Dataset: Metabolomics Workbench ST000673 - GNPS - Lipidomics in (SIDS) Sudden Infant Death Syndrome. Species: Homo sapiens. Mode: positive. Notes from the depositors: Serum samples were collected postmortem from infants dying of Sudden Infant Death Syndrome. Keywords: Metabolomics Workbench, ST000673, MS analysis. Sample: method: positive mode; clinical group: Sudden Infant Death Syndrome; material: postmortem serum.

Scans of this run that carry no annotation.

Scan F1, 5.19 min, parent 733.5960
(675.5413,999);(184.0724,224);(733.5880,209)

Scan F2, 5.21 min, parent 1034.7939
(697.5231,999);(1034.7896,514);(638.4462,216);(698.5244,90);(514.4565,53)

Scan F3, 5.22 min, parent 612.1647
(355.0717,999);(612.1655,930);(281.0498,919);(297.0828,575);(223.0642,330);(595.1442,259);(207.0310,155);(266.9970,101);(299.0657,58);(373.0794,58)

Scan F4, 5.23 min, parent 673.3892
(615.1856,999);(184.0724,842);(548.0367,590);(560.0631,238);(656.4484,129);(578.0690,121);(124.9947,84)

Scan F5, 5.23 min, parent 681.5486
(681.5510,999);(622.4745,270);(498.4875,103);(468.4764,17);(621.3110,10);(509.1863,7);(621.2910,7);(622.3656,6);(474.4567,6);(679.3658,5)

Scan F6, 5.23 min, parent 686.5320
(675.5432,999);(638.4548,356);(184.0727,304);(686.5321,278);(514.4581,180);(676.5443,104);(639.4513,72);(492.4756,61);(669.4332,28);(474.4631,22)

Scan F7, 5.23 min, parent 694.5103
(694.5169,999);(579.5356,229);(664.9817,70);(492.4789,69);(474.4682,65);(654.4008,27);(624.4170,16);(621.3409,16);(665.4863,16);(280.2606,15)

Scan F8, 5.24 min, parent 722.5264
(722.5272,999);(184.0735,166);(623.3564,62);(622.3523,51);(697.5164,39);(704.5578,26);(701.8368,26);(621.3005,19);(514.4618,17);(621.3406,15)

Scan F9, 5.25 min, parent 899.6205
(899.6260,999);(697.5232,401);(795.4874,140);(638.4572,98);(100.1149,52);(698.5171,39);(514.4634,35);(279.0849,29);(795.5126,27);(839.4934,23)

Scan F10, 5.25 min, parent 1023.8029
(675.5388,999);(697.5196,868);(1023.8025,244);(184.0714,233);(638.4557,138);(676.5317,130);(698.5126,113);(638.4310,72);(514.4570,65);(633.4996,36)

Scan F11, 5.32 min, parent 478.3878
(88.1135,999);(478.3896,837);(428.3631,104);(88.0776,72);(445.3813,44);(461.3647,36)

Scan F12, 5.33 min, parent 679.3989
(679.3934,999);(184.0731,279);(185.0762,61);(621.3481,59);(59.0640,45);(619.1911,9);(125.0021,7)

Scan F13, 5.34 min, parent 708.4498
(708.4445,999);(649.4936,197);(88.1136,113);(621.3429,108);(525.4966,107);(648.4962,42);(701.5490,29);(524.5031,27);(501.4656,21);(495.4886,17)

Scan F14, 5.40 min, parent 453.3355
(453.3334,999);(187.0350,295);(435.3797,200);(436.3739,32);(88.1129,23);(417.3547,21);(59.0632,12);(171.1021,10);(155.0107,10);(101.1160,8)

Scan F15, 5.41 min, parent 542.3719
(507.3329,999);(542.3742,981);(225.0048,266);(235.0285,237);(495.2950,218);(501.3571,215);(477.2787,214);(525.3575,154);(114.0660,136);(253.0384,107)

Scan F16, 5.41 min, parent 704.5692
(704.5683,999);(184.0732,227);(185.0766,107);(186.0775,79);(187.0808,11);(686.5510,7)

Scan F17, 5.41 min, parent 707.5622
(707.5634,999);(648.4923,240);(524.4999,133);(518.4879,16);(639.3189,14);(705.3160,10);(500.4755,9);(494.4845,9);(184.0715,8);(494.5065,7)

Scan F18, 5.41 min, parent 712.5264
(712.5239,999);(701.5545,343);(184.0730,238);(664.4631,100);(540.4723,71);(702.5676,27);(571.4690,26);(700.4794,13);(701.4816,12);(541.4797,11)

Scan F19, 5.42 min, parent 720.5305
(720.5322,999);(690.9968,77);(518.4963,73);(500.4838,68);(184.0723,40);(616.1725,36);(691.5015,29);(461.8000,16);(100.1147,15);(680.4202,13)

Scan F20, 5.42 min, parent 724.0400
(665.4705,999);(664.4652,631);(541.4786,616);(540.4730,538);(724.0340,74);(146.9825,29);(500.4833,21)

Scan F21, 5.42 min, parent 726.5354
(667.4745,999);(543.4846,574);(666.4667,239);(184.0721,204);(541.4760,186);(542.4741,164);(540.4666,61);(666.5049,59);(541.5074,57);(585.4885,55)

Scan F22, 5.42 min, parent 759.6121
(701.5537,999);(184.0733,340);(699.5364,93);(185.0757,43);(430.3798,28);(429.3804,26);(724.5549,23);(701.5014,23)

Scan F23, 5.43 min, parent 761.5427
(761.5344,999);(744.5516,716);(337.2709,555);(703.5681,475);(310.3101,372);(184.0730,342);(723.5308,237);(308.2922,211);(339.2897,202);(726.5377,95)

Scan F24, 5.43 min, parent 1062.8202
(616.1749,999);(723.5393,651);(701.5582,562);(1062.8068,515);(724.5411,340);(664.4811,201);(617.1722,124);(184.0756,107);(699.5549,94);(725.5612,90)

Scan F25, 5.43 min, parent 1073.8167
(723.5364,999);(1073.8115,478);(724.5424,107);(664.4580,91);(1013.6190,78);(540.4756,64);(584.2484,35);(664.4817,27);(627.4001,25);(541.4835,23)

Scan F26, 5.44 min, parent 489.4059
(489.4058,999);(472.3506,134);(59.0627,133);(177.0938,33);(429.3717,26)

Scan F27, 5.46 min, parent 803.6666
(803.6608,999);(184.0733,202);(219.1737,164);(220.1787,132);(413.2683,121);(785.6439,36);(786.5330,32);(221.1810,32);(702.5714,13);(786.5576,12)

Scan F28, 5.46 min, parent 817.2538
(817.2576,999);(219.1734,140);(800.5287,130);(59.0628,76);(470.2369,64);(179.1062,55);(688.3917,38);(582.3646,28);(318.1782,23);(632.3517,21)

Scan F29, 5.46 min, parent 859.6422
(413.2666,999);(859.6362,388);(469.3647,141);(797.4621,31);(801.5895,26);(799.5278,21)

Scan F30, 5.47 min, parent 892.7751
(615.5264,999);(429.3719,544);(165.0906,320);(614.5243,316);(875.5549,256);(892.7700,225);(613.5187,209);(446.3984,110);(328.2936,40);(327.2886,31)

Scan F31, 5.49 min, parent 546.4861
(100.1133,999);(546.4933,853);(285.2445,166);(83.0887,101);(487.2772,94);(149.0221,42);(429.3633,35);(55.0573,32)

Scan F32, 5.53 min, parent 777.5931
(777.5881,999);(184.0724,292);(690.5620,132);(689.5548,25);(704.5255,21);(185.0758,15);(616.1686,14);(704.4910,9);(775.0547,7);(186.0766,7)

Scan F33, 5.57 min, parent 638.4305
(638.4313,999);(621.3105,305);(88.1139,216);(565.2510,54);(509.1861,50);(453.1238,15);(279.1161,12);(335.1792,11);(636.4193,9)

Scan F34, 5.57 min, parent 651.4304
(651.4386,999);(101.1091,131);(100.1140,105);(634.5751,22);(55.0568,10);(83.0852,8);(184.0744,6)

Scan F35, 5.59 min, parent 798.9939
(184.0730,999);(614.5302,198);(391.2929,142);(741.5438,131);(739.4948,87);(124.9991,72);(798.9995,45);(279.1581,27)

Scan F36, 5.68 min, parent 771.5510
(711.5419,999);(652.4688,180);(741.5401,80);(528.4731,67);(713.5565,39);(742.0338,29);(184.0737,28);(743.5594,27);(754.5474,26);(668.4369,26)

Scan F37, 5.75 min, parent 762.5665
(762.5554,999);(577.5220,418);(621.4875,258);(184.0734,91);(430.3756,27);(704.5209,24);(429.3781,15)

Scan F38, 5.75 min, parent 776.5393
(717.4464,999);(593.4536,940);(617.1800,418);(616.1770,139);(717.5067,115);(571.4699,107);(184.0733,88);(593.5143,43);(774.0574,41)

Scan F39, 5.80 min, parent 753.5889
(753.5850,999);(184.0737,328);(694.4481,155);(570.4572,110);(548.4718,30);(569.4595,20);(693.4415,17);(146.9822,15);(735.5732,9)

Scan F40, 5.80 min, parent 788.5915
(730.5378,999);(788.5908,682);(603.5303,263);(184.0729,190);(647.5014,54)

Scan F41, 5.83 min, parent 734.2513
(616.1746,999);(674.2275,172);(734.2485,85);(184.0737,39);(557.1677,21)

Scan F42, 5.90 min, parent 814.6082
(756.5532,999);(629.5393,674);(184.0723,141);(628.5362,98);(627.5319,66);(342.3065,30);(341.3008,24)

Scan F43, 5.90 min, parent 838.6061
(780.5517,999);(653.5471,239);(838.6044,205);(184.0733,119)

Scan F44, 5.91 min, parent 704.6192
(184.0730,999);(185.0756,473);(686.5693,169);(125.0001,83);(702.3270,59);(86.0983,36)

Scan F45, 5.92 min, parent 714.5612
(703.5749,999);(666.4818,336);(184.0731,296);(573.4867,220);(704.5781,169);(542.4919,167);(714.5654,117);(667.4881,42);(543.4913,29);(502.5042,22)

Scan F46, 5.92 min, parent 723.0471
(723.0492,999);(693.5068,83);(520.5107,69);(502.5004,53);(521.5106,36);(683.4444,29);(503.4974,28);(682.4487,19);(693.0054,17);(694.0259,16)

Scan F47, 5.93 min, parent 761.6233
(703.5751,999);(184.0732,283);(761.6177,278)

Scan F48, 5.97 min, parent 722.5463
(722.5476,999);(520.5089,82);(502.4986,79);(693.0107,76);(693.5123,26);(682.4470,24);(462.7970,17);(581.4941,14);(521.5131,13);(280.2624,12)

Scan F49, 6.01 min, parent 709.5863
(709.5801,999);(650.5063,276);(526.5184,148);(496.5058,22);(184.0745,17);(502.5019,15);(520.5003,14);(649.4796,10);(186.0791,8);(219.1718,7)

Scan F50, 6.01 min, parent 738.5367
(738.5322,999);(597.4865,302);(184.0725,119);(313.2735,22);(623.5017,19);(725.5491,15);(721.4813,8);(736.1808,6)

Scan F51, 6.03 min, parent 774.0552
(184.0699,999);(744.5067,433);(633.9198,400);(633.5253,355);(502.3100,316);(526.3080,303);(682.4366,299);(772.0734,294);(462.7928,284);(633.9482,266)

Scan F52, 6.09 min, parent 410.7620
(319.1939,999);(410.7603,241);(321.2103,45);(317.1787,35);(163.0145,32);(86.0962,28);(320.2027,23);(125.0012,22)

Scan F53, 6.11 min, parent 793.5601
(706.5368,999);(782.5701,649);(793.5547,473);(184.0732,267);(745.4785,93);(621.4747,77);(783.5726,53);(502.3217,30);(599.4990,28);(781.5555,22)

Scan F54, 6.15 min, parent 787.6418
(729.5903,999);(184.0731,299);(727.5700,89)

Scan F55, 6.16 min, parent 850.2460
(850.2508,999);(355.0716,399);(184.0734,349);(371.1019,297);(806.5765,232);(815.2263,171);(429.0900,163);(445.1267,151);(281.0500,128);(341.0097,98)

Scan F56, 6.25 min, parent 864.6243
(806.5689,999);(864.6229,173);(184.0735,101)

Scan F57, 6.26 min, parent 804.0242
(783.5705,999);(782.5654,692);(784.5687,575);(184.0732,416);(621.4868,169);(745.4758,119);(185.0758,62);(599.4942,26)

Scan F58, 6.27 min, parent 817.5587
(184.0728,999);(806.5666,893);(759.5691,556);(676.5353,291);(784.5697,213);(783.5702,195);(645.4827,184);(807.5672,179);(769.4754,150);(808.5853,111)

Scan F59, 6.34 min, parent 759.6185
(184.0725,999);(185.0748,403);(757.1431,166);(125.0000,109);(184.9620,58);(86.0982,44);(497.3424,44);(184.8564,41);(576.5055,24);(496.3394,22)

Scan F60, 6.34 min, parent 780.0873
(759.5717,999);(184.0730,542);(760.5728,492);(758.5659,456);(721.4749,374);(597.4839,282);(185.0772,71);(575.5001,63);(761.5735,34);(146.9821,31)

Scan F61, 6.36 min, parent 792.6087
(184.0728,999);(758.5658,585);(759.5689,514);(651.5237,471);(607.5525,403);(783.5708,74);(606.5544,65);(650.5198,57);(760.5687,56);(784.5712,47)

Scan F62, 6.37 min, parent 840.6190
(655.5640,999);(782.5667,942);(184.0736,127)

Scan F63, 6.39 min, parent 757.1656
(184.0733,999);(185.0775,160);(575.4962,63);(576.5032,51);(502.3401,47);(755.5447,44);(478.3367,29);(496.3382,24);(186.0732,22)

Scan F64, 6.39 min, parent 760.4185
(184.0728,999);(185.0754,537);(186.0772,304);(758.1437,93);(125.0002,65);(86.0988,28);(497.3418,23)

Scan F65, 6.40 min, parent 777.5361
(777.5424,999);(502.3300,126);(478.3288,109);(649.4200,45);(575.5038,37);(758.5677,33);(184.0727,28);(737.4454,27);(479.3346,22);(605.5622,15)

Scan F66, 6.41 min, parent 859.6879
(758.5665,999);(184.0731,330);(759.5726,157);(842.4959,37);(760.5782,35);(185.0770,27)

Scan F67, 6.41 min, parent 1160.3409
(780.5521,999);(1160.3344,678);(758.5684,607);(804.5486,431);(781.5533,325);(782.5644,279);(721.4731,82);(184.0735,77);(759.5669,69);(722.4932,51)

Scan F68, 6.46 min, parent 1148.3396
(780.5478,999);(758.5680,701);(1148.3319,336);(781.5439,86);(721.4763,72);(184.0722,64);(759.5735,58);(597.4764,25)

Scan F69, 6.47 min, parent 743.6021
(602.5224,999);(184.0733,130);(601.5184,75)

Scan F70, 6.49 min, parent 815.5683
(815.5643,999);(630.5530,453);(184.0736,133);(808.5837,96);(629.5397,50);(756.4952,40);(526.3246,38);(806.5836,28);(504.3495,24);(628.5345,23)

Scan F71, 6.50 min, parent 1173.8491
(1173.8451,999);(806.5662,980);(780.5490,767);(784.5873,726);(758.5699,717);(781.5543,359);(782.5609,356);(804.5532,242);(808.5807,233);(807.5718,225)

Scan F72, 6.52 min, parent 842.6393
(784.5825,999);(842.6335,260);(184.0735,129)

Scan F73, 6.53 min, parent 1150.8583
(758.5660,999);(784.5822,548);(759.5691,540);(785.5845,322);(184.0719,128);(1150.8698,35);(760.5631,31)

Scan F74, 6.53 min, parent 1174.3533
(806.5635,999);(784.5813,843);(780.5496,620);(1174.3439,555);(758.5657,534);(184.0717,130);(785.5931,101);(721.4692,85);(807.5670,82);(808.5858,76)

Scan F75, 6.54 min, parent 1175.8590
(784.5817,999);(785.5874,519);(808.5759,446);(1175.8485,446);(758.5651,412);(809.5857,271);(759.5707,252);(782.5648,242);(806.5696,219);(807.5634,196)

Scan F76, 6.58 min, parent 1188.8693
(784.5856,999);(785.5880,496);(808.5807,465);(1188.8593,365);(809.5878,245);(807.5725,244);(806.5667,223);(184.0725,155);(786.5903,129);(759.5805,109)

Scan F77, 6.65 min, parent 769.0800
(184.0732,999);(753.5863,630);(731.6018,375);(628.5350,284);(185.0762,228);(627.5309,221);(694.5161,157);(769.0749,152);(186.0770,100);(570.5190,81)

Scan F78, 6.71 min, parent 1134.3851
(753.5891,999);(731.6021,892);(732.6091,348);(758.5600,326);(734.5749,302);(784.5662,240);(759.5629,212);(806.5771,162);(735.5662,135);(792.5765,129)

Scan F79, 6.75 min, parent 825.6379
(767.5720,999);(184.0724,236);(766.5747,72);(742.5707,58);(185.0751,31)

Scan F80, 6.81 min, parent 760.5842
(760.5790,999);(184.0716,278);(758.1508,48);(124.9996,29);(496.3389,19);(184.8563,15);(184.9603,14);(185.0677,13);(86.0975,13);(185.1672,13)

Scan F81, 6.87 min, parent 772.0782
(184.0730,999);(760.5853,774);(761.5861,704);(772.0768,144);(723.4936,123);(724.4987,107);(599.5000,84);(762.5876,71);(600.5042,62);(185.0780,51)

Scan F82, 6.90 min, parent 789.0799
(184.0733,999);(185.0767,252);(186.0785,100);(761.5859,82);(782.5642,78);(783.5725,78);(760.5846,78);(789.0770,43);(124.9995,32);(757.5189,30)

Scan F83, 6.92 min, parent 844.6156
(844.6212,999);(786.5994,714);(184.0737,223);(761.5883,153);(659.5962,63);(834.5972,29);(835.6025,26);(836.6091,24)

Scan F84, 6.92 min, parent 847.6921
(760.5840,999);(184.0725,124)

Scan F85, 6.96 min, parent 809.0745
(184.0736,999);(788.6071,167);(786.5989,140);(787.6025,131);(749.5107,109);(789.6049,103);(625.5151,94);(750.5106,61);(626.5206,45);(790.6169,35)

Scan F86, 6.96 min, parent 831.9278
(810.5967,999);(184.0736,815);(811.6069,508);(786.6007,125);(185.0784,111);(772.5589,110);(649.5172,108);(812.5888,105);(773.5087,98);(812.6109,83)

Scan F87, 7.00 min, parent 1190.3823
(808.5823,999);(786.5999,730);(1190.3755,307);(787.5991,132);(809.5841,95);(184.0712,58);(749.5043,56);(810.5964,48);(625.5135,24);(800.6175,23)

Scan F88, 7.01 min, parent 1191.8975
(786.5981,999);(787.6031,617);(810.5975,493);(811.6025,235);(809.5831,161);(1191.8872,144);(808.5839,107);(184.0735,90);(788.6040,68)

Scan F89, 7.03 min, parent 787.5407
(184.0730,999);(185.0753,378);(785.0848,168);(125.0005,99);(184.9628,52);(525.3737,44);(86.0985,42);(524.3699,31);(184.8565,27)

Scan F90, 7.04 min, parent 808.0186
(787.5994,999);(786.5970,837);(184.0732,529);(788.6052,456);(749.5081,173);(625.5151,126);(185.0759,53);(603.5309,30)

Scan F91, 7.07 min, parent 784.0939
(184.0725,999);(185.0739,38);(760.5812,32);(782.5675,29)

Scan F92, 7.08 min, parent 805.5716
(805.5715,999);(502.3247,95);(506.3626,78);(184.0742,58);(786.6045,57);(603.5326,46);(718.5692,41);(663.4362,40);(622.5475,18);(185.0790,12)

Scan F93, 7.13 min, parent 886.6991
(786.6002,999);(787.6036,892);(184.0726,226);(886.7017,156);(813.6093,43);(842.5463,38);(826.5367,33);(788.6087,32)

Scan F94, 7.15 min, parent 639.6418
(639.6396,999);(88.1139,367);(534.5222,316);(552.5241,87);(264.2679,69);(622.3038,67);(622.4000,50);(552.5374,32);(516.4932,18);(282.2822,15)

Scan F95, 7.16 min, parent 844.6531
(786.6003,999);(844.6484,218);(184.0733,113)

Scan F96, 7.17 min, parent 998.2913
(998.2822,999);(355.0691,168);(429.0882,157);(371.1017,155);(445.1211,86);(963.2481,76);(341.0165,71);(503.1119,62);(281.0502,57);(266.9993,25)

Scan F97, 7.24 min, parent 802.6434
(385.2738,999);(418.3095,557);(744.5934,461);(184.0736,429);(661.5546,401);(742.5626,108);(796.5836,91);(759.5217,89);(786.6001,88);(219.1740,80)

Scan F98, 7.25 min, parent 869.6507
(786.6046,999);(811.6078,568);(869.6610,215);(184.0724,168);(782.5734,119);(810.5729,82);(796.6177,61);(811.6550,50);(784.5632,41);(809.5632,26)

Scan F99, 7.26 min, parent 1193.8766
(639.4945,999);(812.5994,944);(781.6290,641);(835.5845,589);(813.6306,504);(786.5938,414);(1176.7693,262);(641.5091,258);(787.6045,250);(834.5872,221)

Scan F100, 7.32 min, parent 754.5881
(362.2786,999);(613.5490,894);(363.2815,634);(393.2965,633);(361.2747,550);(392.2933,428);(394.2998,378);(736.5548,119);(485.2852,92);(612.5457,90)
